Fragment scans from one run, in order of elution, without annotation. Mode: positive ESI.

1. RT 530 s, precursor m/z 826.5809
97.992 -- 9
135.002 -- 10
169.158 -- 8
184.075 -- 100
185.075 -- 9
185.101 -- 8
200.952 -- 11
226.266 -- 9
226.953 -- 11
311.923 -- 8
421.918 -- 12
422.880 -- 9
488.881 -- 11
488.912 -- 9
501.890 -- 10
505.902 -- 12
556.371 -- 12
556.893 -- 11
569.275 -- 9
627.301 -- 11
641.663 -- 10
691.918 -- 9
762.452 -- 10
763.477 -- 10
764.481 -- 16
808.568 -- 10
808.606 -- 12
822.624 -- 10

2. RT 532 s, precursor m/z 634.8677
109.112 -- 12
147.116 -- 10
149.021 -- 5
158.966 -- 11
164.809 -- 7
225.187 -- 4
226.952 -- 100
227.955 -- 11
229.954 -- 9
258.995 -- 7
262.089 -- 11
263.117 -- 6
273.078 -- 12
294.942 -- 13
296.883 -- 7
322.246 -- 9
351.139 -- 13
360.153 -- 5
362.928 -- 18
364.198 -- 7
371.174 -- 9
393.287 -- 11
475.500 -- 5
533.318 -- 17
533.428 -- 9
540.401 -- 7
614.270 -- 6

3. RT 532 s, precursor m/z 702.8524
158.960 -- 12
181.081 -- 13
226.950 -- 100
227.951 -- 13
238.922 -- 10
248.167 -- 13
270.974 -- 10
288.927 -- 11
294.935 -- 16
310.947 -- 9
325.056 -- 11
345.271 -- 11
350.229 -- 13
352.897 -- 9
359.236 -- 11
362.928 -- 32
363.933 -- 10
363.986 -- 7
390.257 -- 11
392.254 -- 13
401.316 -- 10
430.911 -- 19
437.862 -- 9
498.930 -- 11
506.372 -- 8
556.437 -- 8
645.470 -- 10
699.987 -- 11

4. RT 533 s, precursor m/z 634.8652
151.145 -- 12
158.963 -- 44
159.973 -- 20
226.877 -- 11
226.910 -- 13
226.950 -- 100
226.985 -- 13
227.102 -- 14
227.952 -- 8
228.950 -- 25
242.928 -- 13
277.099 -- 10
277.904 -- 14
278.897 -- 10
294.942 -- 21
296.858 -- 13
297.037 -- 8
309.208 -- 10
325.207 -- 10
361.227 -- 12
362.929 -- 18
363.936 -- 18
406.335 -- 12
419.334 -- 10
434.872 -- 7
487.337 -- 9
579.476 -- 10
633.021 -- 13

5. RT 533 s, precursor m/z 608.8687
127.111 -- 9
132.991 -- 10
158.963 -- 13
175.145 -- 5
184.071 -- 7
200.951 -- 100
216.926 -- 7
226.950 -- 16
228.015 -- 3
237.107 -- 5
237.150 -- 8
239.956 -- 7
242.934 -- 12
291.119 -- 13
310.929 -- 5
336.929 -- 19
360.898 -- 9
369.187 -- 10
379.917 -- 10
387.268 -- 6
395.259 -- 10
469.789 -- 7
503.192 -- 9
515.806 -- 3
541.344 -- 9
605.438 -- 8
607.298 -- 10

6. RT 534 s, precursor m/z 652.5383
73.878 -- 34
145.049 -- 35
158.963 -- 34
165.131 -- 47
166.166 -- 37
189.160 -- 30
207.173 -- 58
207.198 -- 42
208.184 -- 29
226.950 -- 100
242.940 -- 31
243.946 -- 52
259.915 -- 29
265.904 -- 36
285.173 -- 40
298.190 -- 34
309.209 -- 47
310.922 -- 32
310.950 -- 36
311.944 -- 29
320.857 -- 30
336.930 -- 38
355.151 -- 30
367.338 -- 32
380.930 -- 34
530.893 -- 36
567.063 -- 29
650.525 -- 29

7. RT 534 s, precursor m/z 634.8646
158.961 -- 13
213.158 -- 8
226.950 -- 100
227.961 -- 10
257.923 -- 10
277.175 -- 9
289.150 -- 16
291.102 -- 9
294.866 -- 10
294.931 -- 22
295.266 -- 8
297.020 -- 13
327.090 -- 11
351.146 -- 11
352.886 -- 10
362.927 -- 7
365.947 -- 13
391.926 -- 11
430.899 -- 12
436.879 -- 8
447.298 -- 10
457.257 -- 11
463.238 -- 10
529.336 -- 8
569.288 -- 7
580.535 -- 9
632.415 -- 8
633.136 -- 10

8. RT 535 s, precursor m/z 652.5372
144.099 -- 49
147.118 -- 83
165.166 -- 90
174.938 -- 68
184.074 -- 52
189.166 -- 64
226.953 -- 100
236.204 -- 52
239.950 -- 71
240.966 -- 56
245.001 -- 56
298.968 -- 59
310.214 -- 52
310.922 -- 54
326.900 -- 49
327.152 -- 68
336.931 -- 57
362.920 -- 54
368.283 -- 62
388.205 -- 56
402.026 -- 51
420.893 -- 49
445.360 -- 55
464.417 -- 75
530.498 -- 60
531.504 -- 84
649.369 -- 49
650.531 -- 66

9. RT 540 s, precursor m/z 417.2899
113.094 -- 15
119.084 -- 19
123.116 -- 20
135.120 -- 15
149.021 -- 12
150.127 -- 29
179.142 -- 11
197.153 -- 15
198.129 -- 8
237.153 -- 14
266.216 -- 12
345.282 -- 14
349.183 -- 13
362.870 -- 10
363.288 -- 10
363.925 -- 8
364.291 -- 15
365.281 -- 13
383.771 -- 9
385.273 -- 100
385.650 -- 10
386.277 -- 54
386.410 -- 4
387.193 -- 6
387.290 -- 27
401.248 -- 12
403.216 -- 12
417.294 -- 61

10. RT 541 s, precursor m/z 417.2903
107.966 -- 10
151.130 -- 9
177.171 -- 13
181.158 -- 10
184.076 -- 9
184.893 -- 13
187.140 -- 10
213.042 -- 4
219.183 -- 7
229.209 -- 9
304.273 -- 6
331.250 -- 7
332.265 -- 7
349.158 -- 9
349.191 -- 8
351.657 -- 12
361.019 -- 6
363.289 -- 29
363.876 -- 7
364.290 -- 12
385.271 -- 100
385.770 -- 4
386.275 -- 15
387.279 -- 32
388.287 -- 9
388.314 -- 9
389.413 -- 4
390.073 -- 4

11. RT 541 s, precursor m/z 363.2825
107.084 -- 16
109.065 -- 13
109.100 -- 10
119.089 -- 13
121.102 -- 11
123.081 -- 75
123.119 -- 13
128.890 -- 8
132.095 -- 8
133.101 -- 10
135.079 -- 7
137.096 -- 12
147.113 -- 8
149.132 -- 11
158.964 -- 13
159.146 -- 7
167.141 -- 8
179.143 -- 100
180.145 -- 19
181.154 -- 9
193.159 -- 11
233.188 -- 12
241.194 -- 7
253.069 -- 7
307.224 -- 38
313.250 -- 10
331.257 -- 10
332.261 -- 7

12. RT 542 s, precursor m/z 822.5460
183.841 -- 13
184.074 -- 100
185.071 -- 20
226.947 -- 28
226.988 -- 10
304.221 -- 11
412.136 -- 10
417.295 -- 10
463.264 -- 11
506.350 -- 10
541.914 -- 11
552.852 -- 12
572.856 -- 12
582.878 -- 12
583.897 -- 10
615.489 -- 10
639.497 -- 11
691.400 -- 11
696.432 -- 10
763.117 -- 11
763.489 -- 36
764.404 -- 15
764.482 -- 18
785.472 -- 12
790.618 -- 10
804.560 -- 33
806.574 -- 12
820.553 -- 11

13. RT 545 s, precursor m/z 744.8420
134.998 -- 28
158.968 -- 43
184.072 -- 30
200.951 -- 28
220.898 -- 19
226.951 -- 87
240.157 -- 27
268.967 -- 18
270.984 -- 23
336.923 -- 100
338.958 -- 28
377.879 -- 20
378.332 -- 33
381.299 -- 27
385.222 -- 22
391.911 -- 20
404.918 -- 53
413.244 -- 24
417.301 -- 26
447.904 -- 22
472.895 -- 20
473.917 -- 19
499.899 -- 26
571.337 -- 18
576.863 -- 21
616.502 -- 22
617.470 -- 21
650.743 -- 19

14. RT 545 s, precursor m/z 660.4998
113.132 -- 9
142.024 -- 9
152.150 -- 8
155.038 -- 8
165.167 -- 7
169.155 -- 10
234.202 -- 8
262.251 -- 43
263.259 -- 9
273.042 -- 9
305.228 -- 7
320.857 -- 7
334.299 -- 7
361.302 -- 10
425.182 -- 12
438.511 -- 7
447.433 -- 12
500.483 -- 48
501.484 -- 30
502.488 -- 15
504.519 -- 7
517.404 -- 8
518.495 -- 100
519.496 -- 40
520.493 -- 15
527.190 -- 8
598.459 -- 16
603.455 -- 8

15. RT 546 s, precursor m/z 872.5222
159.970 -- 14
187.009 -- 12
200.957 -- 20
218.923 -- 14
378.912 -- 13
404.922 -- 12
420.872 -- 16
430.910 -- 22
464.369 -- 19
465.879 -- 16
526.304 -- 12
532.366 -- 14
535.848 -- 12
598.852 -- 17
654.037 -- 20
669.194 -- 13
703.503 -- 18
745.359 -- 14
745.473 -- 46
746.465 -- 28
753.176 -- 13
770.854 -- 14
790.555 -- 14
804.551 -- 100
804.703 -- 15
805.548 -- 55
806.548 -- 21
807.541 -- 17

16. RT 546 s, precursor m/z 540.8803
158.965 -- 15
200.952 -- 100
202.951 -- 17
203.056 -- 13
226.955 -- 11
227.954 -- 11
243.940 -- 12
282.896 -- 10
285.120 -- 10
294.856 -- 11
303.045 -- 12
336.913 -- 10
345.237 -- 10
378.912 -- 7
382.138 -- 5
382.220 -- 9
390.391 -- 6
407.221 -- 14
510.342 -- 12
521.203 -- 19
521.588 -- 13
526.857 -- 5
538.311 -- 13
538.579 -- 14
539.350 -- 11

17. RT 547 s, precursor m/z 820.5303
146.977 -- 23
184.075 -- 21
200.948 -- 19
216.931 -- 18
304.088 -- 20
318.107 -- 24
372.145 -- 20
373.155 -- 33
420.875 -- 23
481.183 -- 20
486.331 -- 24
499.269 -- 20
553.324 -- 29
554.328 -- 26
555.338 -- 25
559.354 -- 20
571.341 -- 19
583.340 -- 19
613.406 -- 100
614.412 -- 62
637.475 -- 23
761.473 -- 40
802.562 -- 25
804.557 -- 22
806.541 -- 19
817.486 -- 31
818.496 -- 62
820.541 -- 43

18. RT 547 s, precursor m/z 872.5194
106.952 -- 22
158.970 -- 21
174.960 -- 15
184.076 -- 17
219.082 -- 17
226.952 -- 41
242.908 -- 15
270.973 -- 16
362.927 -- 17
378.091 -- 14
423.218 -- 14
460.948 -- 15
464.857 -- 15
498.914 -- 14
582.885 -- 16
598.844 -- 16
612.784 -- 16
613.390 -- 17
728.319 -- 14
745.475 -- 25
746.456 -- 24
746.520 -- 16
756.591 -- 14
780.830 -- 15
804.551 -- 100
805.557 -- 63
805.643 -- 20
809.732 -- 16

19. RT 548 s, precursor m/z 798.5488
158.964 -- 6
184.073 -- 100
185.077 -- 11
185.114 -- 7
186.081 -- 7
209.081 -- 6
223.095 -- 6
226.950 -- 11
351.179 -- 5
352.901 -- 5
392.931 -- 5
394.883 -- 5
438.882 -- 5
457.822 -- 5
478.320 -- 6
493.304 -- 5
494.259 -- 5
557.883 -- 5
591.429 -- 8
591.479 -- 10
593.419 -- 5
650.875 -- 5
711.474 -- 5
743.469 -- 5
764.565 -- 7
767.564 -- 5
795.507 -- 5
795.590 -- 6

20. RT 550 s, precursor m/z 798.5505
166.064 -- 12
175.955 -- 18
184.074 -- 100
184.974 -- 15
185.077 -- 36
224.095 -- 17
226.950 -- 44
393.308 -- 13
404.913 -- 19
409.281 -- 16
414.257 -- 14
416.881 -- 13
429.268 -- 14
464.898 -- 17
472.892 -- 14
510.389 -- 16
519.892 -- 14
591.433 -- 24
592.441 -- 12
654.451 -- 14
708.873 -- 16
733.547 -- 15
760.833 -- 14
764.546 -- 20
781.570 -- 16
795.450 -- 15
795.489 -- 15
798.549 -- 15

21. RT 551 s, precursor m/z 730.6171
111.075 -- 9
200.949 -- 8
226.955 -- 20
227.961 -- 9
242.941 -- 9
258.909 -- 9
336.910 -- 8
336.939 -- 7
339.186 -- 9
357.233 -- 7
358.219 -- 7
360.320 -- 15
361.167 -- 9
362.923 -- 9
392.242 -- 7
393.169 -- 7
393.297 -- 100
394.302 -- 50
395.172 -- 7
395.301 -- 11
396.313 -- 7
404.902 -- 7
410.296 -- 7
421.898 -- 8
423.220 -- 10
472.892 -- 7
515.328 -- 7
623.882 -- 7

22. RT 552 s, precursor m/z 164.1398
94.879 -- 16
106.067 -- 14
107.072 -- 10
109.079 -- 12
116.972 -- 11
120.081 -- 11
122.087 -- 14
131.077 -- 11
132.080 -- 12
133.828 -- 14
133.847 -- 8
134.096 -- 72
135.103 -- 100
136.112 -- 23
137.110 -- 8
148.112 -- 9
149.085 -- 6
149.109 -- 11
150.073 -- 4
150.183 -- 14
162.132 -- 11

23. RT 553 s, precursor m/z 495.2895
90.981 -- 7
158.965 -- 14
200.950 -- 8
226.951 -- 24
226.988 -- 2
227.015 -- 3
227.042 -- 2
231.084 -- 4
256.296 -- 5
259.011 -- 6
315.140 -- 5
365.201 -- 5
375.168 -- 5
394.306 -- 7
438.227 -- 7
481.835 -- 3
489.796 -- 2
493.251 -- 3
493.777 -- 7
495.296 -- 100

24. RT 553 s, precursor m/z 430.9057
90.979 -- 12
109.099 -- 10
158.964 -- 46
159.970 -- 7
160.961 -- 9
173.073 -- 13
218.915 -- 9
226.949 -- 100
227.945 -- 9
228.947 -- 5
252.869 -- 6
288.916 -- 10
293.098 -- 8
315.193 -- 10
360.334 -- 9
363.241 -- 8
365.102 -- 6
387.969 -- 8
392.474 -- 7
393.298 -- 55
394.365 -- 5
424.825 -- 5
428.306 -- 11
428.352 -- 6

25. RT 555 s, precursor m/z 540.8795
135.002 -- 16
158.963 -- 17
174.939 -- 19
200.907 -- 23
200.952 -- 100
201.966 -- 14
202.770 -- 5
204.132 -- 10
268.859 -- 15
268.937 -- 14
336.928 -- 8
338.933 -- 10
394.895 -- 14
406.917 -- 16
412.419 -- 13
421.154 -- 17
451.259 -- 16
463.770 -- 14
471.356 -- 12
472.303 -- 9
497.309 -- 14
537.628 -- 9
538.563 -- 11
539.337 -- 12

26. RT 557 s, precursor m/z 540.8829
135.005 -- 19
148.936 -- 16
158.964 -- 21
173.083 -- 15
200.951 -- 100
205.928 -- 6
226.954 -- 19
241.219 -- 14
261.123 -- 19
310.922 -- 18
313.172 -- 10
332.116 -- 15
340.911 -- 11
346.345 -- 20
358.890 -- 11
393.287 -- 12
471.296 -- 11
520.582 -- 11
538.590 -- 17
539.323 -- 9

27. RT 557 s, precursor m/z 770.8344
145.049 -- 22
158.962 -- 13
184.071 -- 30
185.079 -- 22
226.953 -- 100
228.957 -- 11
242.941 -- 13
280.905 -- 15
293.188 -- 13
294.946 -- 13
295.147 -- 17
323.197 -- 12
350.218 -- 12
354.893 -- 12
362.929 -- 50
363.921 -- 14
394.287 -- 17
396.883 -- 18
429.853 -- 11
430.914 -- 47
457.802 -- 16
498.889 -- 13
499.117 -- 13
699.493 -- 13
704.491 -- 16
733.428 -- 16
767.456 -- 12
767.552 -- 23

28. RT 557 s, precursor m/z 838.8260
158.963 -- 17
174.945 -- 11
184.076 -- 15
226.951 -- 45
258.909 -- 12
265.969 -- 12
270.980 -- 22
294.937 -- 58
295.937 -- 11
362.927 -- 61
363.937 -- 10
430.914 -- 100
431.918 -- 17
489.872 -- 13
498.901 -- 31
566.875 -- 15
566.922 -- 11
567.903 -- 10
582.859 -- 11
643.484 -- 19
689.549 -- 10
708.819 -- 14
769.475 -- 11
777.473 -- 12
778.816 -- 10
780.572 -- 12
788.471 -- 12
836.674 -- 10

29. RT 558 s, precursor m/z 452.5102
184.171 -- 70
184.890 -- 85
226.901 -- 55
227.958 -- 70
228.276 -- 55
242.290 -- 62
252.879 -- 85
263.131 -- 94
283.111 -- 65
301.150 -- 58
309.128 -- 85
376.805 -- 33
377.207 -- 41
385.184 -- 86
413.251 -- 68
427.315 -- 71
433.272 -- 48
450.744 -- 100

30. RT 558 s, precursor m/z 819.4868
123.045 -- 45
158.965 -- 100
184.072 -- 57
226.951 -- 65
243.959 -- 51
294.915 -- 51
310.277 -- 62
336.926 -- 76
345.893 -- 60
379.927 -- 46
407.355 -- 53
413.273 -- 48
420.885 -- 55
430.919 -- 56
453.520 -- 54
465.220 -- 54
472.894 -- 46
517.282 -- 48
532.863 -- 57
543.268 -- 65
543.319 -- 47
598.861 -- 56
668.855 -- 53
743.444 -- 49
748.564 -- 52
784.759 -- 52
816.594 -- 77
817.587 -- 57

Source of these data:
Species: Acropora yongei
Instrument: maXis
Material: coral tissue extract
Extract: 70% methanol
Method: C18 UPLC, positive ESI, maXis Q-TOF
Data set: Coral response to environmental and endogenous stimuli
